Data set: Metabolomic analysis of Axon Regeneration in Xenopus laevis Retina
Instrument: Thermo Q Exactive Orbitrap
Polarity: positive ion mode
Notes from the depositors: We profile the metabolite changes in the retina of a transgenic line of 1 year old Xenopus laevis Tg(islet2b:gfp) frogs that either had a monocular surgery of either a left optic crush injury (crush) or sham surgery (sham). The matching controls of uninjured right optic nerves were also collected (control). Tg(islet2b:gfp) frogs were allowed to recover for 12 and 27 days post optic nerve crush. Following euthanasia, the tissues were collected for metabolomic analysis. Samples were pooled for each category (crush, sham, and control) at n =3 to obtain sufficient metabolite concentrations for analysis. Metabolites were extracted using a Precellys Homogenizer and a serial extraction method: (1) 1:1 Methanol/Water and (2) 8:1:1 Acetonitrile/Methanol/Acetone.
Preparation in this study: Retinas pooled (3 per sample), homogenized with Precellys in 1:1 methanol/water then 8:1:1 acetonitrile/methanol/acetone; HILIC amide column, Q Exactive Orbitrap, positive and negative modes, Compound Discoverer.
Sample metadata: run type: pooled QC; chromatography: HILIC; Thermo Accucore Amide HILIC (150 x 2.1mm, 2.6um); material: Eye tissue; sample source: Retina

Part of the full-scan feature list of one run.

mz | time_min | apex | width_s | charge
429.3181 | 1.43 | 3.5e5 | 4 | -
483.2475 | 1.43 | 3.4e5 | 5 | -
410.3470 | 1.43 | 3.1e5 | 5 | 1
452.3211 | 1.43 | 3.1e5 | 5 | -
270.1907 | 1.43 | 2.8e5 | 12 | -
320.2943 | 1.43 | 2.8e5 | 4 | -
296.2943 | 1.43 | 2.6e5 | 5 | -
384.2221 | 1.43 | 2.6e5 | 5 | -
314.2167 | 1.43 | 2.5e5 | 14 | -
401.2867 | 1.43 | 2.3e5 | 5 | -
231.1270 | 1.43 | 2.3e5 | 14 | -
509.2930 | 1.43 | 2.2e5 | 14 | -
426.2690 | 1.43 | 2.1e5 | 5 | -
358.2429 | 1.43 | 2.1e5 | 6 | -
352.3053 | 1.43 | 2.1e5 | 12 | -
334.3372 | 1.43 | 1.9e5 | 5 | -
385.2918 | 1.43 | 1.8e5 | 14 | -
402.2691 | 1.43 | 1.8e5 | 9 | -
489.3609 | 1.43 | 1.7e5 | 5 | -
330.3150 | 1.43 | 1.7e5 | 5 | -
719.3523 | 1.43 | 1.6e5 | 4 | -
89.0601 | 1.43 | 1.6e5 | 5 | -
382.2430 | 1.43 | 1.6e5 | 12 | -
569.2928 | 1.43 | 1.5e5 | 4 | -
669.4172 | 1.43 | 1.4e5 | 6 | -
592.3893 | 1.43 | 1.3e5 | 6 | -
123.0554 | 1.44 | 1.2e6 | 6 | -
282.3152 | 1.44 | 1.1e6 | 4 | 1
481.2403 | 1.44 | 1.0e6 | 5 | 1
301.0749 | 1.44 | 9.0e5 | 5 | -
264.0919 | 1.44 | 8.1e5 | 5 | -
279.0839 | 1.44 | 7.9e5 | 5 | 1
349.1619 | 1.44 | 7.4e5 | 4 | -
241.1836 | 1.44 | 6.9e5 | 4 | -
493.3129 | 1.44 | 5.7e5 | 5 | -
318.2787 | 1.44 | 5.3e5 | 5 | -
168.1229 | 1.44 | 5.3e5 | 5 | -
151.0964 | 1.44 | 5.0e5 | 9 | -
167.1542 | 1.44 | 4.9e5 | 5 | -
398.2409 | 1.44 | 4.8e5 | 5 | -
132.1019 | 1.44 | 4.7e5 | 10 | -
289.1618 | 1.44 | 4.6e5 | 8 | -
399.2500 | 1.44 | 4.6e5 | 5 | -
525.2666 | 1.44 | 4.4e5 | 5 | -
537.3390 | 1.44 | 4.4e5 | 4 | 1
284.3391 | 1.44 | 4.3e5 | 9 | -
459.3285 | 1.44 | 4.3e5 | 4 | -
527.2739 | 1.44 | 4.2e5 | 5 | -
449.2866 | 1.44 | 4.2e5 | 5 | -
132.0032 | 1.44 | 4.1e5 | 5 | -
453.1669 | 1.44 | 3.7e5 | 8 | -
270.2788 | 1.44 | 3.6e5 | 5 | -
553.3123 | 1.44 | 3.4e5 | 7 | 1
571.3002 | 1.44 | 3.4e5 | 5 | -
581.3651 | 1.44 | 3.4e5 | 6 | -
587.2738 | 1.44 | 3.1e5 | 4 | -
342.3362 | 1.44 | 3.1e5 | 7 | -
631.3003 | 1.44 | 3.0e5 | 5 | -
242.2839 | 1.44 | 3.0e5 | 5 | -
675.3264 | 1.44 | 2.9e5 | 5 | -
274.1703 | 1.44 | 2.8e5 | 5 | -
203.1753 | 1.44 | 2.7e5 | 8 | -
119.1181 | 1.44 | 2.7e5 | 9 | -
405.0527 | 1.44 | 2.7e5 | 5 | -
319.1722 | 1.44 | 2.5e5 | 10 | -
285.3276 | 1.44 | 2.5e5 | 12 | -
323.1288 | 1.44 | 2.4e5 | 7 | -
90.9771 | 1.44 | 2.3e5 | 9 | -
685.3917 | 1.44 | 2.3e5 | 4 | -
189.0522 | 1.44 | 2.1e5 | 8 | -
141.1022 | 1.44 | 2.1e5 | 6 | -
529.2710 | 1.44 | 2.1e5 | 8 | -
405.2605 | 1.44 | 2.0e5 | 15 | -
190.0861 | 1.44 | 2.0e5 | 7 | -
659.3524 | 1.44 | 2.0e5 | 10 | -
479.3585 | 1.44 | 1.9e5 | 12 | -
489.3386 | 1.44 | 1.8e5 | 6 | -
368.3518 | 1.44 | 1.8e5 | 9 | -
302.2840 | 1.44 | 1.8e5 | 6 | -
340.1962 | 1.44 | 1.8e5 | 16 | -
457.2763 | 1.44 | 1.8e5 | 9 | -
220.0794 | 1.44 | 1.7e5 | 9 | -
317.0488 | 1.44 | 1.6e5 | 6 | -
495.1898 | 1.44 | 1.5e5 | 13 | -
633.2967 | 1.44 | 1.5e5 | 7 | -
345.1514 | 1.44 | 1.5e5 | 6 | -
347.1671 | 1.44 | 1.5e5 | 14 | -
563.3550 | 1.44 | 1.4e5 | 16 | -
205.0745 | 1.44 | 1.4e5 | 13 | -
269.2148 | 1.44 | 1.4e5 | 8 | -
591.3862 | 1.44 | 1.4e5 | 9 | -
763.3781 | 1.44 | 1.3e5 | 10 | -
729.4176 | 1.44 | 1.3e5 | 14 | -
549.3392 | 1.44 | 1.3e5 | 7 | -
338.1494 | 1.44 | 1.3e5 | 16 | -
533.3444 | 1.44 | 1.2e5 | 10 | -
188.1643 | 1.44 | 1.2e5 | 6 | -
387.1984 | 1.44 | 1.2e5 | 8 | -
206.0780 | 1.44 | 1.2e5 | 12 | -
425.2867 | 1.44 | 1.1e5 | 10 | -
422.3834 | 1.44 | 1.1e5 | 8 | -
446.2955 | 1.44 | 1.1e5 | 5 | -
415.2108 | 1.44 | 1.0e5 | 15 | -
430.2636 | 1.44 | 1.0e5 | 7 | -
144.9821 | 1.49 | 1.1e6 | 5 | -
233.2010 | 1.49 | 1.1e6 | 6 | -
100.1125 | 1.49 | 7.2e5 | 4 | -
173.1072 | 1.49 | 7.0e5 | 5 | -
69.0454 | 1.49 | 5.9e5 | 3 | -
127.1231 | 1.49 | 5.9e5 | 3 | -
116.1072 | 1.49 | 3.1e5 | 4 | -
111.0919 | 1.49 | 2.7e5 | 4 | -
121.9745 | 1.49 | 2.6e5 | 4 | -
433.2038 | 1.49 | 2.4e5 | 12 | -
89.0601 | 1.49 | 2.3e5 | 6 | -
199.1009 | 1.49 | 2.3e5 | 8 | -
270.3151 | 1.49 | 2.2e5 | 5 | -
91.0546 | 1.49 | 2.1e5 | 8 | -
505.3403 | 1.49 | 2.1e5 | 31 | -
543.2479 | 1.49 | 2.0e5 | 12 | -
275.1461 | 1.49 | 2.0e5 | 12 | -
368.2273 | 1.49 | 1.9e5 | 14 | -
160.1331 | 1.49 | 1.9e5 | 13 | -
243.1554 | 1.49 | 1.7e5 | 13 | -
307.1605 | 1.49 | 1.5e5 | 6 | -
234.0817 | 1.49 | 1.5e5 | 15 | -
219.1088 | 1.49 | 1.5e5 | 10 | -
272.2944 | 1.49 | 1.4e5 | 9 | -
400.2533 | 1.49 | 1.4e5 | 13 | -
148.9933 | 1.49 | 1.2e5 | 13 | -
351.1870 | 1.49 | 1.2e5 | 13 | -
589.2709 | 1.49 | 1.2e5 | 14 | -
452.3939 | 1.49 | 1.1e5 | 5 | -
503.3336 | 1.49 | 1.0e5 | 7 | -
743.4524 | 1.49 | 9.5e4 | 6 | -
468.4405 | 1.55 | 3.9e5 | 6 | 1
412.2536 | 1.55 | 2.6e5 | 6 | -
708.5103 | 1.55 | 2.4e5 | 21 | -
471.2986 | 1.55 | 1.2e5 | 10 | -
703.3795 | 1.55 | 1.2e5 | 6 | -
364.3414 | 1.55 | 1.1e5 | 8 | -
479.2957 | 1.55 | 9.9e4 | 8 | -
207.1589 | 1.58 | 9.9e4 | 8 | -
84.0643 | 1.63 | 1.0e6 | 4 | -
82.0531 | 1.63 | 9.9e5 | 4 | -
75.1004 | 1.63 | 8.9e5 | 5 | -
97.0400 | 1.63 | 7.8e5 | 4 | -
102.0553 | 1.63 | 6.2e5 | 5 | -
470.2954 | 1.63 | 4.5e5 | 5 | -
222.1697 | 1.63 | 4.4e5 | 4 | -
336.3102 | 1.63 | 3.5e5 | 5 | -
322.2947 | 1.63 | 3.4e5 | 5 | -
399.2501 | 1.63 | 3.1e5 | 4 | -
224.1853 | 1.63 | 3.0e5 | 5 | -
250.2010 | 1.63 | 2.8e5 | 5 | -
89.0599 | 1.63 | 1.6e5 | 7 | -
420.3311 | 1.63 | 1.6e5 | 18 | -
572.3635 | 1.63 | 1.2e5 | 9 | -
474.2909 | 1.63 | 1.2e5 | 15 | -
245.1104 | 1.63 | 1.1e5 | 12 | -
408.3678 | 1.63 | 1.1e5 | 12 | -
502.3728 | 1.63 | 1.1e5 | 5 | -
700.4199 | 1.63 | 1.0e5 | 30 | -
542.3527 | 1.63 | 1.0e5 | 25 | -
190.1072 | 1.63 | 9.8e4 | 13 | -
266.1958 | 1.63 | 9.3e4 | 14 | -
196.1542 | 1.63 | 8.8e4 | 9 | -
197.1284 | 1.63 | 8.6e4 | 5 | -
268.2116 | 1.70 | 8.3e5 | 4 | -
308.2429 | 1.70 | 5.8e5 | 4 | -
411.1616 | 1.70 | 1.7e5 | 10 | -
480.2892 | 1.70 | 1.1e5 | 26 | -
346.3103 | 1.72 | 1.4e6 | 4 | 1
141.1387 | 1.72 | 1.4e6 | 3 | -
220.0903 | 1.72 | 1.3e6 | 4 | -
127.1232 | 1.72 | 1.3e6 | 3 | -
421.2406 | 1.72 | 1.3e6 | 3 | 1
139.1230 | 1.72 | 1.3e6 | 5 | -
82.0532 | 1.72 | 1.2e6 | 4 | -
132.1021 | 1.72 | 1.2e6 | 3 | -
437.2146 | 1.72 | 1.2e6 | 4 | 1
87.1004 | 1.72 | 1.2e6 | 5 | -
146.9804 | 1.72 | 1.1e6 | 3 | -
576.4102 | 1.72 | 1.0e6 | 4 | 1
182.1904 | 1.72 | 1.0e6 | 3 | -
610.3713 | 1.72 | 1.0e6 | 5 | 1
532.3840 | 1.72 | 1.0e6 | 4 | 1
167.1544 | 1.72 | 1.0e6 | 3 | -
277.0777 | 1.72 | 9.9e5 | 3 | 1
440.4095 | 1.72 | 9.7e5 | 4 | 1
114.1281 | 1.72 | 9.6e5 | 3 | -
314.3052 | 1.72 | 9.5e5 | 3 | -
90.9773 | 1.72 | 9.5e5 | 5 | -
173.1074 | 1.72 | 9.5e5 | 3 | -
179.0638 | 1.72 | 9.3e5 | 3 | -
123.0556 | 1.72 | 9.1e5 | 3 | -
558.3481 | 1.72 | 9.0e5 | 5 | 1
488.3577 | 1.72 | 8.8e5 | 5 | 1
102.0554 | 1.72 | 8.8e5 | 4 | -
196.2060 | 1.72 | 8.8e5 | 4 | -
